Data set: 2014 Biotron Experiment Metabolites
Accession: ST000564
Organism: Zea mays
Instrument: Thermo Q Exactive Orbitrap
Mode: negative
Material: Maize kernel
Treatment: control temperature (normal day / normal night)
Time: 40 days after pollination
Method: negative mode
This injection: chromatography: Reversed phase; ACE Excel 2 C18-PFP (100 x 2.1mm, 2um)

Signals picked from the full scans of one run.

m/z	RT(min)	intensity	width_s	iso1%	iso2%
91.0031	5.66	7.3e6	15	-	-
88.9875	5.68	7.9e6	2	-	-
88.9875	5.77	7.6e6	1	-	-
91.0031	5.77	7.4e6	10	2	-
91.0031	5.89	7.4e6	4	-	-
198.9360	5.91	1.1e6	380	-	-
312.0943	5.92	3.6e5	9	12	-
91.0031	6.09	7.8e6	21	-	-
341.0904	6.22	6.2e5	6	14	5
295.1033	6.36	1.9e6	4	12	2
363.0903	6.36	3.2e5	5	15	4
152.9783	6.59	4.2e5	501	-	-
287.0996	6.65	3.3e5	4	11	-
91.0031	6.71	8.2e6	42	-	-
218.1032	6.74	7.6e5	4	11	-
143.0349	6.84	3.3e5	5	-	-
190.9281	6.87	1.0e6	626	-	-
279.1081	6.92	3.9e5	4	13	-
146.9386	7.03	5.4e5	613	-	-
164.9569	7.05	7.3e5	609	-	-
431.1191	7.14	4.0e5	4	22	4
323.1344	7.17	4.9e6	4	15	2
391.1222	7.17	1.1e6	4	16	3
461.1304	7.24	4.5e5	4	22	4
112.9987	7.26	4.5e5	164	-	-
325.1395	7.36	7.3e5	4	16	2
91.0031	7.45	8.7e6	36	-	-
277.1220	7.51	4.1e5	4	13	5
293.1241	7.58	8.1e5	4	13	3
368.0977	7.58	2.6e6	4	17	3
436.0861	7.58	6.9e5	5	17	3
323.1345	7.58	4.2e5	4	15	-
325.0964	7.61	3.6e5	4	15	5
486.1611	7.70	4.4e5	5	24	6
293.1241	7.70	5.1e5	5	13	-
274.0886	7.72	7.7e5	4	13	-
342.0763	7.72	3.7e5	4	17	-
337.1498	7.75	7.1e5	4	16	3
91.0031	7.85	9.0e6	27	-	-
382.1135	7.85	9.4e5	4	17	3
